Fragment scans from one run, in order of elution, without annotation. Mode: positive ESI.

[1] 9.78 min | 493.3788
pic 95.0820 / 10
pic 108.0450 / 10
pic 109.0681 / 12
pic 195.0889 / 10
pic 213.0957 / 13
pic 224.2836 / 15
pic 294.3184 / 21
pic 352.3089 / 12
pic 405.3254 / 83
pic 406.3268 / 43
pic 407.3545 / 10
pic 407.4170 / 10
pic 414.3415 / 10
pic 433.3178 / 100
pic 434.3299 / 28
pic 436.4727 / 10
pic 451.3296 / 92
pic 452.3290 / 44
pic 456.3256 / 11
pic 478.4944 / 12
pic 490.3848 / 10
pic 493.3771 / 20

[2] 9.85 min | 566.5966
pic 120.0780 / 61
pic 123.1161 / 66
pic 135.1209 / 99
pic 140.1465 / 63
pic 151.1149 / 69
pic 193.1440 / 77
pic 233.1514 / 75
pic 235.1774 / 67
pic 243.2077 / 66
pic 270.3256 / 67
pic 280.2588 / 77
pic 284.2859 / 89
pic 296.2704 / 63
pic 339.1859 / 59
pic 362.3862 / 61
pic 394.4112 / 100
pic 425.3991 / 76
pic 520.6060 / 62
pic 563.4327 / 86
pic 564.4211 / 63
pic 564.4561 / 67
pic 564.6155 / 76

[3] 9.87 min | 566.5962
pic 124.0775 / 50
pic 129.0939 / 53
pic 157.1414 / 43
pic 159.0761 / 51
pic 191.1820 / 47
pic 220.1137 / 51
pic 258.2750 / 44
pic 269.1276 / 81
pic 280.2967 / 47
pic 283.3235 / 50
pic 284.2905 / 44
pic 295.1219 / 50
pic 307.2655 / 47
pic 357.2467 / 46
pic 407.2571 / 50
pic 425.3968 / 86
pic 426.3870 / 47
pic 506.5876 / 58
pic 520.5729 / 100
pic 563.5349 / 56
pic 564.6531 / 44
pic 565.0244 / 50

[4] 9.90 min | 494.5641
pic 105.0734 / 8
pic 109.1031 / 8
pic 110.1041 / 7
pic 111.1118 / 7
pic 157.0741 / 8
pic 183.0276 / 8
pic 240.2623 / 7
pic 254.2831 / 15
pic 255.2805 / 8
pic 257.2919 / 9
pic 293.2466 / 8
pic 294.3160 / 8
pic 295.3110 / 9
pic 307.3247 / 9
pic 354.3334 / 7
pic 385.2881 / 8
pic 396.3805 / 11
pic 433.3082 / 7
pic 454.3276 / 16
pic 478.5031 / 7
pic 491.4025 / 8
pic 494.5631 / 100

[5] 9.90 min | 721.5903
pic 109.1004 / 6
pic 125.0012 / 3
pic 137.1365 / 3
pic 149.1326 / 2
pic 151.1785 / 2
pic 184.0709 / 100
pic 185.0741 / 12
pic 186.0766 / 5
pic 221.1382 / 2
pic 226.1475 / 3
pic 248.9300 / 3
pic 265.2584 / 3
pic 308.2895 / 4
pic 341.2908 / 3
pic 361.2720 / 3
pic 542.4825 / 6
pic 577.5174 / 29
pic 578.5203 / 14
pic 579.5229 / 12
pic 666.4792 / 8
pic 681.4852 / 4
pic 718.8297 / 3

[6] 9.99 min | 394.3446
pic 106.0661 / 12
pic 119.0565 / 8
pic 121.1041 / 11
pic 134.0924 / 9
pic 149.1178 / 8
pic 150.0247 / 9
pic 150.1318 / 11
pic 169.0865 / 14
pic 184.0695 / 13
pic 214.2080 / 9
pic 229.1349 / 7
pic 262.2518 / 7
pic 263.2765 / 8
pic 264.2658 / 8
pic 292.1719 / 8
pic 305.2999 / 8
pic 306.3220 / 11
pic 332.3272 / 9
pic 359.1807 / 8
pic 377.1027 / 8
pic 379.3024 / 7
pic 394.3436 / 100

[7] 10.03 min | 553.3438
pic 109.1078 / 10
pic 133.0866 / 10
pic 152.1512 / 11
pic 185.1302 / 10
pic 216.1365 / 8
pic 226.2503 / 8
pic 249.1445 / 9
pic 268.3065 / 13
pic 280.2881 / 8
pic 282.3167 / 13
pic 284.2559 / 14
pic 291.2701 / 9
pic 492.5565 / 22
pic 493.5498 / 17
pic 497.2805 / 79
pic 498.2886 / 30
pic 499.2798 / 15
pic 508.5476 / 22
pic 509.5395 / 13
pic 510.5482 / 23
pic 550.6255 / 100
pic 551.6349 / 68

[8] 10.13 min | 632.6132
pic 111.1141 / 15
pic 122.0978 / 18
pic 124.0850 / 38
pic 125.0821 / 30
pic 126.0898 / 13
pic 151.1030 / 14
pic 161.1365 / 15
pic 235.1352 / 14
pic 242.2513 / 16
pic 253.0372 / 14
pic 265.2665 / 24
pic 303.1921 / 17
pic 304.2870 / 15
pic 341.3098 / 16
pic 351.2570 / 29
pic 351.3279 / 19
pic 435.3267 / 15
pic 495.4372 / 29
pic 503.3587 / 17
pic 571.3752 / 15
pic 630.5980 / 18
pic 632.6094 / 100

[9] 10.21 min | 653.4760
pic 132.0952 / 12
pic 147.0499 / 12
pic 159.1117 / 12
pic 247.2409 / 11
pic 251.2350 / 11
pic 252.2687 / 38
pic 264.2646 / 100
pic 265.2643 / 36
pic 267.2873 / 11
pic 268.2843 / 12
pic 282.2794 / 56
pic 283.2862 / 15
pic 286.3061 / 14
pic 335.2517 / 11
pic 436.4145 / 11
pic 438.4976 / 15
pic 493.4049 / 11
pic 616.5969 / 14
pic 651.5010 / 12
pic 651.5355 / 15
pic 651.5999 / 15
pic 653.4693 / 66

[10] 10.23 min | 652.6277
pic 95.0822 / 11
pic 136.1282 / 14
pic 139.1488 / 10
pic 211.1996 / 11
pic 252.2648 / 56
pic 260.1560 / 11
pic 264.2688 / 100
pic 265.2708 / 30
pic 282.2802 / 42
pic 286.2840 / 14
pic 288.3124 / 11
pic 327.2637 / 12
pic 339.1732 / 12
pic 340.3033 / 11
pic 374.2476 / 17
pic 558.9996 / 11
pic 604.6095 / 15
pic 634.6389 / 12
pic 635.6279 / 11
pic 649.5027 / 16
pic 649.6137 / 11
pic 650.4863 / 14

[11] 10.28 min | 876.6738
pic 179.1454 / 21
pic 184.0697 / 100
pic 193.1130 / 18
pic 226.9499 / 18
pic 227.2002 / 15
pic 282.2761 / 14
pic 365.1339 / 18
pic 396.4189 / 14
pic 397.4226 / 14
pic 434.3542 / 15
pic 454.3501 / 16
pic 482.5305 / 27
pic 482.9657 / 16
pic 486.2216 / 18
pic 509.5745 / 15
pic 510.5517 / 42
pic 522.5907 / 31
pic 523.5898 / 39
pic 534.5272 / 30
pic 577.5057 / 15
pic 874.7290 / 16
pic 876.6806 / 25

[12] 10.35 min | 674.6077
pic 116.0651 / 13
pic 123.1165 / 11
pic 125.1252 / 13
pic 163.0830 / 12
pic 166.0976 / 28
pic 177.1085 / 9
pic 184.0676 / 17
pic 213.2204 / 10
pic 227.1206 / 10
pic 266.2432 / 12
pic 278.2211 / 11
pic 319.2461 / 10
pic 325.2688 / 16
pic 405.3226 / 12
pic 416.3792 / 10
pic 615.4570 / 15
pic 671.3969 / 12
pic 672.4065 / 12
pic 672.5006 / 19
pic 672.5725 / 10
pic 672.6357 / 20
pic 674.6057 / 100

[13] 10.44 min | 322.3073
pic 100.0132 / 15
pic 109.0990 / 13
pic 110.0604 / 13
pic 135.0887 / 10
pic 152.1015 / 13
pic 155.0577 / 9
pic 161.1338 / 9
pic 187.1412 / 10
pic 237.0807 / 14
pic 241.1137 / 11
pic 253.1223 / 14
pic 258.2495 / 6
pic 264.1612 / 8
pic 279.1266 / 11
pic 281.1495 / 12
pic 292.1380 / 11
pic 294.3098 / 13
pic 295.3134 / 9
pic 320.3028 / 10
pic 322.3061 / 100

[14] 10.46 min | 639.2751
pic 133.1023 / 11
pic 162.1070 / 15
pic 193.0420 / 14
pic 213.1543 / 14
pic 215.1436 / 42
pic 223.0482 / 64
pic 224.0496 / 12
pic 233.1429 / 12
pic 244.0896 / 12
pic 249.0404 / 20
pic 262.9739 / 12
pic 271.2040 / 35
pic 272.2102 / 19
pic 279.1125 / 100
pic 280.1148 / 18
pic 286.3109 / 20
pic 335.1719 / 43
pic 336.1800 / 15
pic 395.0589 / 22
pic 508.5379 / 22
pic 510.5736 / 14
pic 639.2832 / 18

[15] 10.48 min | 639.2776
pic 147.1158 / 22
pic 159.0797 / 13
pic 166.0950 / 6
pic 193.0419 / 9
pic 213.1616 / 8
pic 214.1650 / 8
pic 215.1421 / 27
pic 216.1478 / 6
pic 223.0484 / 26
pic 243.1717 / 7
pic 253.1893 / 7
pic 271.2036 / 25
pic 279.1137 / 100
pic 280.1178 / 10
pic 335.1741 / 28
pic 336.1852 / 9
pic 338.9879 / 6
pic 395.0616 / 6
pic 451.1122 / 6
pic 508.5339 / 6
pic 565.2359 / 6
pic 639.2739 / 7

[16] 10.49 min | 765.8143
pic 164.0058 / 37
pic 184.0721 / 98
pic 184.1138 / 10
pic 185.0735 / 22
pic 260.1773 / 14
pic 264.2717 / 11
pic 286.3113 / 10
pic 287.3102 / 10
pic 288.1905 / 10
pic 480.5132 / 100
pic 481.5179 / 19
pic 482.5221 / 14
pic 508.5461 / 17
pic 624.5109 / 10
pic 625.5087 / 15
pic 627.5339 / 26
pic 707.4972 / 12
pic 709.5177 / 13
pic 761.5868 / 13
pic 762.6047 / 16
pic 763.5056 / 15
pic 763.5909 / 17

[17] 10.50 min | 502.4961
pic 95.0917 / 11
pic 132.1066 / 17
pic 161.0963 / 20
pic 203.1704 / 12
pic 215.1639 / 15
pic 248.1628 / 12
pic 249.1472 / 12
pic 254.1423 / 11
pic 268.2904 / 11
pic 284.9092 / 13
pic 308.3371 / 13
pic 310.1689 / 14
pic 315.2028 / 13
pic 352.3545 / 12
pic 363.1485 / 14
pic 411.3242 / 13
pic 451.2608 / 14
pic 464.4727 / 12
pic 485.3878 / 11
pic 499.4272 / 15
pic 500.5235 / 35
pic 502.4917 / 100

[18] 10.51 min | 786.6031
pic 110.0690 / 3
pic 117.0890 / 3
pic 137.0670 / 3
pic 146.9806 / 14
pic 157.0646 / 3
pic 161.9781 / 3
pic 184.0720 / 100
pic 185.0742 / 6
pic 214.1591 / 6
pic 286.3069 / 3
pic 397.2706 / 3
pic 510.5545 / 4
pic 524.3739 / 3
pic 600.5054 / 4
pic 723.4830 / 4
pic 724.4949 / 7
pic 725.5002 / 3
pic 782.5793 / 4
pic 783.5724 / 4
pic 784.5672 / 11
pic 784.6127 / 5
pic 786.5972 / 11

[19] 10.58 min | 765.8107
pic 125.1330 / 7
pic 164.0042 / 21
pic 164.1195 / 7
pic 179.1083 / 7
pic 184.0711 / 64
pic 185.0734 / 14
pic 260.1604 / 7
pic 286.3006 / 10
pic 288.1923 / 10
pic 313.2734 / 9
pic 452.5345 / 7
pic 480.5073 / 100
pic 481.5130 / 42
pic 482.5229 / 9
pic 483.3725 / 10
pic 508.5386 / 9
pic 523.6051 / 10
pic 621.6025 / 7
pic 625.5097 / 12
pic 627.5204 / 11
pic 762.5020 / 8
pic 763.5684 / 9

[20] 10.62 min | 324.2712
pic 100.0198 / 7
pic 107.9524 / 7
pic 127.0386 / 6
pic 140.0462 / 6
pic 143.0641 / 9
pic 154.0750 / 7
pic 162.0976 / 7
pic 165.0902 / 6
pic 168.1772 / 7
pic 172.1108 / 10
pic 206.0802 / 7
pic 224.1177 / 6
pic 227.0078 / 6
pic 240.1283 / 6
pic 252.1790 / 7
pic 268.1388 / 8
pic 268.2657 / 7
pic 279.1414 / 9
pic 301.9970 / 6
pic 322.2630 / 6
pic 322.3130 / 8
pic 324.2705 / 100

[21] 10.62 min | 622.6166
pic 166.1058 / 8
pic 175.1073 / 8
pic 252.2639 / 18
pic 264.2661 / 100
pic 265.2707 / 14
pic 269.2597 / 7
pic 282.2760 / 33
pic 286.3143 / 8
pic 308.3328 / 7
pic 313.2779 / 10
pic 315.1898 / 9
pic 340.3315 / 7
pic 340.3792 / 8
pic 495.2715 / 13
pic 520.5745 / 7
pic 551.3298 / 14
pic 552.3304 / 12
pic 574.6025 / 7
pic 619.5893 / 7
pic 620.5901 / 8
pic 620.6343 / 8
pic 620.7066 / 8

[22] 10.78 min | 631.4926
pic 124.0894 / 9
pic 148.1034 / 12
pic 151.1209 / 9
pic 154.9621 / 10
pic 177.1043 / 10
pic 246.2260 / 9
pic 262.2469 / 9
pic 264.2726 / 19
pic 279.2312 / 9
pic 286.3223 / 10
pic 293.2213 / 11
pic 320.2321 / 13
pic 339.2762 / 16
pic 351.2438 / 10
pic 409.4532 / 10
pic 484.3829 / 9
pic 521.3869 / 9
pic 628.5820 / 9
pic 629.3680 / 12
pic 629.4669 / 16
pic 629.5113 / 21
pic 631.4941 / 100

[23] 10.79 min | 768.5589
pic 109.1059 / 12
pic 120.9661 / 11
pic 164.0071 / 72
pic 166.1007 / 16
pic 177.1652 / 11
pic 184.0721 / 15
pic 245.2225 / 14
pic 321.2432 / 11
pic 329.2632 / 11
pic 467.5629 / 11
pic 478.3291 / 11
pic 479.9086 / 11
pic 480.5155 / 100
pic 481.5173 / 30
pic 510.5720 / 16
pic 581.5875 / 16
pic 603.5663 / 12
pic 625.5181 / 15
pic 627.5288 / 21
pic 756.5452 / 11
pic 766.5815 / 26
pic 768.5663 / 11

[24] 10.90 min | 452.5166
pic 110.1000 / 6
pic 113.0924 / 5
pic 142.1683 / 7
pic 149.1276 / 5
pic 153.1341 / 7
pic 167.1493 / 5
pic 177.0848 / 10
pic 184.9800 / 5
pic 187.0324 / 6
pic 228.2260 / 5
pic 237.1145 / 5
pic 244.2583 / 8
pic 271.2026 / 6
pic 310.3049 / 5
pic 335.2874 / 6
pic 390.4171 / 6
pic 409.1974 / 5
pic 436.4967 / 6
pic 437.4434 / 5
pic 449.4477 / 5
pic 450.4874 / 5
pic 452.5170 / 100

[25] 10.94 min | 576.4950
pic 109.0994 / 19
pic 132.1087 / 12
pic 172.0734 / 10
pic 252.2689 / 20
pic 254.2423 / 17
pic 255.2518 / 11
pic 256.0946 / 11
pic 265.2480 / 11
pic 282.3109 / 12
pic 284.2906 / 17
pic 296.3427 / 16
pic 313.3310 / 16
pic 314.1690 / 10
pic 315.1987 / 11
pic 319.2528 / 11
pic 347.2223 / 11
pic 482.5312 / 11
pic 538.6050 / 12
pic 543.5576 / 10
pic 573.4790 / 17
pic 574.4773 / 12
pic 576.4945 / 100

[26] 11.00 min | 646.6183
pic 119.0416 / 11
pic 140.1446 / 13
pic 250.2467 / 11
pic 252.2700 / 12
pic 262.2511 / 51
pic 263.2589 / 15
pic 264.2655 / 100
pic 265.2701 / 21
pic 271.2270 / 10
pic 282.2751 / 18
pic 285.2114 / 13
pic 292.2305 / 13
pic 299.2593 / 12
pic 300.2779 / 11
pic 321.2386 / 10
pic 337.3371 / 10
pic 431.4578 / 12
pic 523.6572 / 15
pic 576.4983 / 11
pic 613.5192 / 10
pic 628.6066 / 15
pic 644.6172 / 16

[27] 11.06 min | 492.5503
pic 95.0853 / 9
pic 181.0994 / 8
pic 226.2526 / 8
pic 242.2770 / 17
pic 254.2442 / 30
pic 261.1331 / 8
pic 268.2973 / 9
pic 270.3174 / 16
pic 285.2984 / 8
pic 324.2882 / 8
pic 363.1823 / 8
pic 378.4030 / 12
pic 401.3182 / 9
pic 422.3867 / 14
pic 428.3083 / 8
pic 447.3711 / 9
pic 490.2039 / 9
pic 490.4173 / 34
pic 490.4836 / 10
pic 490.5014 / 14
pic 490.5283 / 17
pic 492.5482 / 100

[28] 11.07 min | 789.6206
pic 124.0889 / 8
pic 124.9961 / 9
pic 132.1028 / 8
pic 184.0711 / 100
pic 185.0756 / 21
pic 186.0750 / 8
pic 211.1008 / 9
pic 224.1762 / 10
pic 340.2860 / 14
pic 466.5363 / 18
pic 467.5374 / 11
pic 482.5164 / 12
pic 491.4062 / 9
pic 510.5643 / 16
pic 522.5995 / 12
pic 605.5499 / 10
pic 676.6483 / 8
pic 727.5607 / 8
pic 787.5999 / 12
pic 787.6215 / 17
pic 787.7003 / 18
pic 789.6292 / 17

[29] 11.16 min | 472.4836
pic 109.1009 / 22
pic 116.0669 / 13
pic 118.0822 / 12
pic 131.0526 / 12
pic 165.1145 / 15
pic 187.1462 / 13
pic 217.1857 / 13
pic 218.1212 / 13
pic 223.1261 / 12
pic 254.2796 / 19
pic 268.3028 / 18
pic 269.1240 / 13
pic 287.3090 / 13
pic 300.1803 / 12
pic 347.3511 / 15
pic 425.7640 / 16
pic 428.3644 / 15
pic 429.3031 / 22
pic 469.5421 / 100
pic 470.4365 / 18
pic 470.5487 / 37
pic 472.4849 / 97

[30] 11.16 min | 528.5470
pic 97.1003 / 14
pic 134.9960 / 13
pic 136.1139 / 13
pic 203.1412 / 13
pic 238.2479 / 12
pic 251.2655 / 13
pic 254.2827 / 14
pic 255.2876 / 14
pic 264.2738 / 13
pic 268.2482 / 16
pic 286.3043 / 20
pic 301.3283 / 17
pic 402.4287 / 13
pic 482.1939 / 13
pic 507.5254 / 13
pic 509.4860 / 15
pic 514.5871 / 15
pic 524.5898 / 13
pic 525.5824 / 100
pic 526.5325 / 29
pic 526.5826 / 54
pic 528.5496 / 70

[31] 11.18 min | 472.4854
pic 116.0696 / 19
pic 124.0867 / 11
pic 163.1108 / 16
pic 168.1430 / 11
pic 195.0971 / 12
pic 195.1915 / 17
pic 216.0921 / 16
pic 230.0209 / 12
pic 249.1846 / 12
pic 255.2825 / 12
pic 381.2259 / 16
pic 406.1234 / 12
pic 429.3292 / 12
pic 447.1062 / 13
pic 462.6747 / 11
pic 469.5402 / 93
pic 470.3167 / 15
pic 470.4291 / 15
pic 470.4590 / 13
pic 470.4703 / 13
pic 470.5463 / 43
pic 472.4854 / 100

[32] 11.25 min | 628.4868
pic 256.1262 / 5
pic 262.2517 / 5
pic 286.3110 / 5
pic 339.2776 / 5
pic 347.2812 / 5
pic 349.2771 / 6
pic 364.2393 / 5
pic 370.3159 / 5
pic 373.0793 / 6
pic 390.3304 / 5
pic 401.3413 / 6
pic 521.5151 / 5
pic 528.5756 / 6
pic 530.4236 / 5
pic 540.3314 / 5
pic 560.4993 / 100
pic 560.5866 / 9
pic 561.5037 / 40
pic 562.5021 / 13
pic 625.5237 / 8
pic 626.5905 / 9
pic 626.6735 / 10

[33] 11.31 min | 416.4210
pic 95.0836 / 13
pic 111.0469 / 14
pic 124.0820 / 12
pic 166.0971 / 11
pic 184.0780 / 12
pic 203.0962 / 10
pic 207.0789 / 15
pic 229.1198 / 15
pic 262.2485 / 17
pic 297.1609 / 14
pic 301.1666 / 9
pic 318.1594 / 11
pic 324.3091 / 15
pic 341.1697 / 12
pic 371.2538 / 15
pic 371.2882 / 10
pic 383.2657 / 11
pic 402.3535 / 11
pic 414.2028 / 10
pic 414.3694 / 12
pic 414.3793 / 12
pic 416.4209 / 100

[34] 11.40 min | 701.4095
pic 95.0470 / 16
pic 123.1165 / 9
pic 147.1197 / 14
pic 162.0488 / 9
pic 162.9941 / 16
pic 166.0846 / 9
pic 168.0425 / 10
pic 181.0833 / 9
pic 184.0699 / 92
pic 185.0733 / 20
pic 274.2661 / 10
pic 466.3809 / 9
pic 492.5307 / 9
pic 519.4888 / 10
pic 561.4542 / 9
pic 640.4918 / 9
pic 643.4888 / 9
pic 644.6088 / 8
pic 647.5850 / 8
pic 698.6639 / 15
pic 699.7794 / 10
pic 701.4064 / 100

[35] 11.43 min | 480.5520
pic 103.0545 / 3
pic 111.1210 / 3
pic 198.2177 / 2
pic 200.2078 / 3
pic 214.2561 / 2
pic 228.2678 / 3
pic 241.2714 / 2
pic 242.2802 / 3
pic 254.2848 / 12
pic 256.2978 / 3
pic 258.2811 / 3
pic 259.2715 / 2
pic 270.2625 / 2
pic 282.3224 / 3
pic 282.3303 / 4
pic 292.2352 / 3
pic 307.6687 / 2
pic 449.4868 / 2
pic 464.5244 / 5
pic 465.5186 / 4
pic 478.5295 / 3
pic 480.5509 / 100

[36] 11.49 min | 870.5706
pic 72.0858 / 4
pic 124.0852 / 4
pic 150.0649 / 5
pic 152.0850 / 4
pic 165.1116 / 18
pic 166.0985 / 8
pic 205.1139 / 4
pic 206.0914 / 6
pic 206.1249 / 6
pic 206.1547 / 5
pic 207.1225 / 100
pic 208.1083 / 36
pic 209.1055 / 44
pic 209.1426 / 7
pic 209.1706 / 8
pic 210.0992 / 6
pic 210.1521 / 4
pic 211.0956 / 4
pic 231.1959 / 4
pic 351.2767 / 4
pic 607.3976 / 4
pic 686.4589 / 6

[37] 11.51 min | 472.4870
pic 95.0839 / 12
pic 97.0654 / 13
pic 184.0703 / 12
pic 196.1092 / 10
pic 236.1668 / 8
pic 244.1114 / 15
pic 254.2848 / 10
pic 288.1800 / 12
pic 291.1879 / 16
pic 298.3003 / 10
pic 353.2832 / 12
pic 417.2193 / 19
pic 427.3133 / 10
pic 429.3251 / 24
pic 466.9907 / 7
pic 469.5029 / 8
pic 469.5460 / 8
pic 469.7356 / 15
pic 470.3346 / 8
pic 470.3852 / 24
pic 470.9772 / 11
pic 472.4873 / 100

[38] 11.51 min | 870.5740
pic 120.9622 / 4
pic 149.0679 / 4
pic 150.0649 / 19
pic 165.1105 / 10
pic 166.0927 / 5
pic 203.1261 / 4
pic 204.1162 / 8
pic 205.1041 / 9
pic 205.1358 / 4
pic 206.0565 / 4
pic 206.1195 / 12
pic 207.0265 / 4
pic 207.1228 / 100
pic 208.1067 / 25
pic 209.1053 / 29
pic 209.1431 / 5
pic 210.1051 / 7
pic 210.1891 / 4
pic 213.1174 / 4
pic 377.9029 / 4
pic 685.4575 / 4
pic 815.6000 / 5

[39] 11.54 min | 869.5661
pic 124.0910 / 14
pic 148.1075 / 12
pic 165.1140 / 21
pic 166.0957 / 13
pic 204.0708 / 12
pic 204.1149 / 13
pic 205.0642 / 22
pic 205.1262 / 10
pic 206.1267 / 21
pic 206.9477 / 11
pic 207.1206 / 100
pic 208.1069 / 37
pic 208.1521 / 13
pic 209.0665 / 12
pic 209.1029 / 67
pic 210.1062 / 19
pic 211.0805 / 11
pic 246.2216 / 12
pic 345.0219 / 11
pic 685.4406 / 19
pic 782.5532 / 10
pic 867.6983 / 11

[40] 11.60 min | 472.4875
pic 95.0626 / 14
pic 126.1324 / 16
pic 165.1126 / 12
pic 172.1154 / 10
pic 210.2238 / 13
pic 227.2467 / 11
pic 244.2607 / 13
pic 254.2786 / 10
pic 255.2899 / 11
pic 258.2725 / 12
pic 313.2928 / 10
pic 317.2249 / 10
pic 329.1538 / 12
pic 348.2535 / 10
pic 397.3024 / 13
pic 430.9706 / 13
pic 456.4531 / 13
pic 468.5518 / 11
pic 469.5241 / 25
pic 470.3761 / 34
pic 470.5219 / 18
pic 472.4890 / 100

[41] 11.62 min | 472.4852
pic 111.0470 / 16
pic 111.0785 / 15
pic 208.8997 / 13
pic 221.1061 / 11
pic 240.2674 / 11
pic 255.2810 / 11
pic 259.2746 / 11
pic 272.2891 / 12
pic 273.1839 / 11
pic 282.3177 / 14
pic 301.1360 / 13
pic 303.2475 / 12
pic 335.1676 / 12
pic 341.1739 / 11
pic 341.2474 / 11
pic 385.1600 / 12
pic 393.1128 / 14
pic 429.3538 / 21
pic 469.5436 / 24
pic 470.3762 / 90
pic 470.5261 / 36
pic 472.4844 / 100

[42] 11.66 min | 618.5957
pic 105.0714 / 26
pic 124.0829 / 30
pic 125.0778 / 24
pic 135.0840 / 29
pic 193.0751 / 22
pic 231.1283 / 24
pic 247.2112 / 23
pic 248.1998 / 22
pic 264.2728 / 38
pic 325.3231 / 29
pic 477.9806 / 24
pic 480.5547 / 23
pic 522.5530 / 25
pic 540.3777 / 24
pic 557.4816 / 23
pic 559.5002 / 30
pic 559.5358 / 26
pic 560.5078 / 38
pic 600.6030 / 25
pic 616.5591 / 46
pic 616.6680 / 25
pic 618.5959 / 100

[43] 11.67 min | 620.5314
pic 119.0827 / 19
pic 124.0838 / 33
pic 162.9966 / 18
pic 264.2659 / 40
pic 265.2723 / 35
pic 268.3093 / 18
pic 282.2825 / 50
pic 284.2916 / 22
pic 295.1567 / 19
pic 301.2914 / 17
pic 315.0332 / 16
pic 323.3688 / 17
pic 344.1548 / 17
pic 418.3976 / 16
pic 559.4906 / 29
pic 560.4371 / 20
pic 560.5104 / 20
pic 617.5076 / 23
pic 617.5246 / 23
pic 618.4684 / 19
pic 618.5900 / 93
pic 620.5255 / 100

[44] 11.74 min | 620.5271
pic 119.0889 / 22
pic 125.0795 / 68
pic 137.1294 / 20
pic 206.0502 / 22
pic 223.2401 / 21
pic 245.1866 / 19
pic 249.1275 / 18
pic 254.2927 / 22
pic 264.2635 / 38
pic 282.2788 / 50
pic 283.2765 / 21
pic 309.2715 / 22
pic 329.2501 / 24
pic 352.1062 / 22
pic 438.4712 / 19
pic 557.4867 / 24
pic 558.4743 / 28
pic 559.4944 / 48
pic 617.4625 / 25
pic 618.4821 / 24
pic 618.5956 / 100
pic 620.5291 / 77

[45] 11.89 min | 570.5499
pic 113.0996 / 8
pic 122.0790 / 9
pic 124.0864 / 16
pic 125.1282 / 8
pic 177.1655 / 8
pic 178.9747 / 9
pic 181.1888 / 8
pic 183.1179 / 8
pic 193.0076 / 8
pic 205.0915 / 8
pic 209.1570 / 8
pic 242.2529 / 15
pic 254.2832 / 9
pic 264.2569 / 8
pic 283.2553 / 8
pic 286.3074 / 16
pic 311.2945 / 100
pic 312.2976 / 21
pic 482.5391 / 8
pic 567.4632 / 9
pic 567.6273 / 18
pic 568.5823 / 24

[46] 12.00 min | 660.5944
pic 116.1062 / 13
pic 129.0720 / 11
pic 166.0947 / 27
pic 167.0729 / 13
pic 205.1108 / 14
pic 253.2784 / 12
pic 264.2669 / 100
pic 278.2741 / 12
pic 280.2316 / 14
pic 282.2781 / 19
pic 295.0825 / 16
pic 329.3132 / 12
pic 481.5424 / 13
pic 494.5616 / 14
pic 522.4698 / 15
pic 551.3389 / 26
pic 600.6727 / 11
pic 657.5009 / 12
pic 657.6066 / 17
pic 658.5662 / 25
pic 658.6108 / 19
pic 660.5859 / 61

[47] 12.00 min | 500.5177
pic 150.9741 / 10
pic 181.0793 / 9
pic 187.0903 / 8
pic 200.1053 / 9
pic 211.0985 / 10
pic 212.2294 / 9
pic 254.2823 / 10
pic 259.1140 / 10
pic 264.2625 / 10
pic 270.3108 / 8
pic 281.1775 / 9
pic 301.1060 / 12
pic 369.0717 / 9
pic 401.3433 / 11
pic 425.2459 / 9
pic 438.1948 / 9
pic 457.3652 / 14
pic 492.3998 / 9
pic 497.5758 / 100
pic 498.5150 / 13
pic 498.5722 / 29
pic 500.5206 / 57

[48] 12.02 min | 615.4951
pic 124.0861 / 19
pic 136.1258 / 14
pic 148.9820 / 15
pic 165.0791 / 12
pic 208.1389 / 10
pic 241.1847 / 12
pic 249.1028 / 16
pic 264.2671 / 11
pic 273.2198 / 12
pic 303.1503 / 10
pic 305.2515 / 13
pic 311.2843 / 12
pic 380.3061 / 12
pic 421.1015 / 11
pic 494.5302 / 11
pic 598.5381 / 11
pic 599.5745 / 14
pic 612.6041 / 21
pic 613.4566 / 13
pic 613.5439 / 15
pic 613.6404 / 18
pic 615.4941 / 100

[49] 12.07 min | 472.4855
pic 109.0741 / 11
pic 124.0865 / 13
pic 133.0677 / 14
pic 163.1487 / 16
pic 193.1138 / 14
pic 202.0465 / 13
pic 240.2728 / 13
pic 254.2843 / 18
pic 256.2313 / 14
pic 256.2949 / 13
pic 261.1134 / 11
pic 263.0250 / 14
pic 295.0162 / 15
pic 345.3391 / 11
pic 387.1284 / 13
pic 391.2777 / 13
pic 431.3616 / 13
pic 451.5017 / 21
pic 469.5077 / 36
pic 470.3769 / 12
pic 470.5128 / 45
pic 472.4837 / 100

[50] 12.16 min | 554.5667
pic 176.1242 / 15
pic 241.2757 / 15
pic 254.2827 / 27
pic 255.2873 / 20
pic 258.2758 / 17
pic 264.2672 / 36
pic 268.2923 / 20
pic 282.3156 / 79
pic 302.3013 / 19
pic 492.5471 / 26
pic 493.5569 / 20
pic 494.5715 / 40
pic 495.5797 / 21
pic 506.5739 / 37
pic 507.5694 / 21
pic 534.5630 / 30
pic 535.5729 / 20
pic 551.5838 / 21
pic 551.6357 / 14
pic 552.5468 / 16
pic 552.6069 / 48
pic 554.5670 / 100

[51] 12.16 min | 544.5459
pic 107.0538 / 9
pic 201.1136 / 9
pic 222.1431 / 6
pic 251.1290 / 7
pic 267.2932 / 8
pic 268.2985 / 7
pic 282.1355 / 8
pic 283.3121 / 8
pic 285.3267 / 8
pic 286.2643 / 7
pic 286.3181 / 7
pic 311.1478 / 9
pic 363.2409 / 7
pic 423.2730 / 7
pic 451.5119 / 6
pic 474.4112 / 7
pic 540.5569 / 7
pic 541.5541 / 73
pic 541.6667 / 9
pic 542.5655 / 100
pic 542.6504 / 7
pic 544.5482 / 33

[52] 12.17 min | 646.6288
pic 124.0893 / 14
pic 184.1737 / 14
pic 194.1607 / 14
pic 198.0469 / 15
pic 212.2066 / 14
pic 255.2347 / 16
pic 263.0396 / 16
pic 264.2641 / 52
pic 282.2838 / 17
pic 295.3050 / 13
pic 319.2529 / 14
pic 327.2320 / 13
pic 354.2945 / 14
pic 358.1929 / 14
pic 378.2951 / 15
pic 435.3538 / 17
pic 447.3775 / 13
pic 585.5215 / 26
pic 603.7277 / 13
pic 618.6285 / 15
pic 644.6022 / 41
pic 646.6273 / 100

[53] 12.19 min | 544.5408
pic 97.1009 / 7
pic 107.0535 / 8
pic 121.0718 / 7
pic 126.0969 / 9
pic 133.1095 / 7
pic 148.9874 / 7
pic 191.0043 / 7
pic 264.2663 / 8
pic 265.1713 / 7
pic 278.1720 / 8
pic 285.2905 / 7
pic 301.2956 / 9
pic 364.2220 / 8
pic 439.3813 / 7
pic 466.7899 / 8
pic 467.3958 / 7
pic 523.6807 / 8
pic 525.5020 / 9
pic 541.5518 / 67
pic 541.5970 / 17
pic 542.5632 / 100
pic 544.5485 / 35

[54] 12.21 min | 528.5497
pic 124.0826 / 10
pic 150.0911 / 10
pic 205.1136 / 10
pic 231.0539 / 9
pic 237.1583 / 14
pic 239.2078 / 12
pic 242.2799 / 10
pic 249.0912 / 10
pic 255.1263 / 9
pic 268.2979 / 10
pic 269.3116 / 12
pic 273.2899 / 9
pic 283.3197 / 10
pic 287.1389 / 10
pic 298.3115 / 12
pic 507.5671 / 10
pic 512.5118 / 10
pic 525.5783 / 57
pic 526.4778 / 10
pic 526.5874 / 49
pic 526.6768 / 10
pic 528.5496 / 100

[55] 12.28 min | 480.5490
pic 90.9791 / 3
pic 123.0415 / 3
pic 189.0116 / 3
pic 195.1221 / 3
pic 212.1968 / 3
pic 226.2496 / 3
pic 240.2705 / 3
pic 242.2791 / 3
pic 254.2808 / 8
pic 255.2843 / 3
pic 256.3023 / 3
pic 277.1411 / 3
pic 282.3145 / 4
pic 337.2747 / 4
pic 343.0751 / 3
pic 375.9345 / 3
pic 389.1813 / 3
pic 446.7952 / 3
pic 464.5176 / 4
pic 477.4794 / 3
pic 478.4917 / 3
pic 480.5482 / 100

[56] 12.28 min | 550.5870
pic 107.0490 / 23
pic 149.0571 / 33
pic 254.2820 / 29
pic 264.2672 / 17
pic 268.2994 / 42
pic 269.2971 / 15
pic 270.3125 / 64
pic 280.2740 / 17
pic 282.2695 / 22
pic 282.3097 / 41
pic 284.2839 / 18
pic 420.4373 / 19
pic 492.5457 / 28
pic 494.5630 / 37
pic 495.5681 / 30
pic 506.5512 / 19
pic 507.5628 / 28
pic 532.5312 / 22
pic 534.5553 / 28
pic 547.5527 / 29
pic 548.5791 / 22
pic 550.5950 / 100

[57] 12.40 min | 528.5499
pic 124.0889 / 15
pic 147.9987 / 16
pic 165.1099 / 12
pic 199.0543 / 13
pic 232.7545 / 15
pic 238.2641 / 13
pic 256.2699 / 15
pic 264.2682 / 21
pic 267.1229 / 14
pic 270.3132 / 13
pic 273.3055 / 14
pic 283.2572 / 12
pic 284.3154 / 12
pic 301.1430 / 13
pic 343.1451 / 12
pic 411.3723 / 13
pic 442.4609 / 17
pic 485.4445 / 14
pic 507.5694 / 12
pic 525.5690 / 90
pic 526.5820 / 52
pic 528.5476 / 100

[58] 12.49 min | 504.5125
pic 111.0200 / 10
pic 123.1100 / 11
pic 125.1342 / 12
pic 141.0757 / 16
pic 166.0924 / 9
pic 167.0957 / 11
pic 231.0987 / 10
pic 237.1058 / 11
pic 245.1034 / 9
pic 255.0591 / 10
pic 256.2510 / 10
pic 256.2733 / 14
pic 265.1773 / 13
pic 280.2536 / 12
pic 308.3267 / 14
pic 444.2277 / 12
pic 447.3968 / 10
pic 459.3586 / 10
pic 501.5238 / 43
pic 502.3798 / 13
pic 502.5199 / 11
pic 504.5133 / 100

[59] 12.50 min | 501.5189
pic 123.0372 / 14
pic 123.1188 / 19
pic 135.1121 / 16
pic 138.9118 / 14
pic 148.9823 / 19
pic 175.1461 / 15
pic 183.0201 / 14
pic 192.0659 / 16
pic 193.0618 / 15
pic 197.0793 / 17
pic 240.2661 / 15
pic 255.1575 / 16
pic 256.0506 / 18
pic 259.1231 / 14
pic 273.1185 / 15
pic 351.2538 / 14
pic 365.2237 / 15
pic 387.2467 / 16
pic 459.3969 / 16
pic 498.5859 / 42
pic 499.5096 / 14
pic 501.5192 / 100

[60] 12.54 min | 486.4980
pic 101.0553 / 14
pic 111.1199 / 16
pic 121.0687 / 15
pic 123.1187 / 18
pic 127.0778 / 15
pic 137.0569 / 13
pic 155.0720 / 15
pic 173.1043 / 13
pic 175.1451 / 14
pic 215.0927 / 14
pic 228.1212 / 13
pic 242.2934 / 13
pic 251.1548 / 15
pic 254.2835 / 19
pic 255.2958 / 13
pic 269.2454 / 16
pic 276.0057 / 13
pic 353.3487 / 13
pic 383.2606 / 13
pic 469.4661 / 13
pic 483.5348 / 16
pic 486.5016 / 100

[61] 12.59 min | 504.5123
pic 135.0007 / 18
pic 153.1230 / 14
pic 176.0571 / 13
pic 242.2725 / 16
pic 255.2837 / 18
pic 260.0415 / 13
pic 270.3114 / 18
pic 278.2005 / 15
pic 280.2967 / 14
pic 295.2244 / 18
pic 309.2759 / 15
pic 386.4401 / 20
pic 400.2030 / 15
pic 457.3993 / 14
pic 458.4033 / 15
pic 459.3854 / 16
pic 476.5103 / 13
pic 501.5244 / 41
pic 502.3792 / 16
pic 502.4745 / 16
pic 502.5241 / 28
pic 504.5082 / 100

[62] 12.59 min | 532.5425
pic 120.9619 / 16
pic 183.1002 / 15
pic 235.2446 / 15
pic 256.2611 / 17
pic 264.2646 / 28
pic 268.2946 / 15
pic 282.1035 / 20
pic 284.2906 / 42
pic 291.1499 / 14
pic 345.1653 / 18
pic 395.0261 / 16
pic 411.3876 / 14
pic 415.4214 / 17
pic 420.1919 / 15
pic 529.5436 / 41
pic 530.3710 / 15
pic 530.4206 / 16
pic 530.4967 / 16
pic 530.5118 / 15
pic 530.5237 / 20
pic 530.5549 / 39
pic 532.5453 / 100

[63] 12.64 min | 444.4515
pic 108.0754 / 9
pic 228.0254 / 11
pic 275.0919 / 9
pic 293.1711 / 11
pic 314.1539 / 8
pic 316.1514 / 10
pic 328.2296 / 8
pic 331.1497 / 10
pic 336.2336 / 11
pic 338.3475 / 7
pic 339.2147 / 8
pic 371.1151 / 7
pic 375.0855 / 8
pic 399.2563 / 9
pic 399.3113 / 7
pic 399.3335 / 11
pic 401.3365 / 10
pic 417.8675 / 11
pic 442.3295 / 8
pic 442.3587 / 7
pic 442.3907 / 12
pic 444.4537 / 100

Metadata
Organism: Homo sapiens
MS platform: maXis
Run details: material: cystic fibrosis sputum; dose: pH 6; clinical group: cystic fibrosis; treatment: culture in medium at set pH
Dataset: WinCF pH Experiment Dec 2015
MassIVE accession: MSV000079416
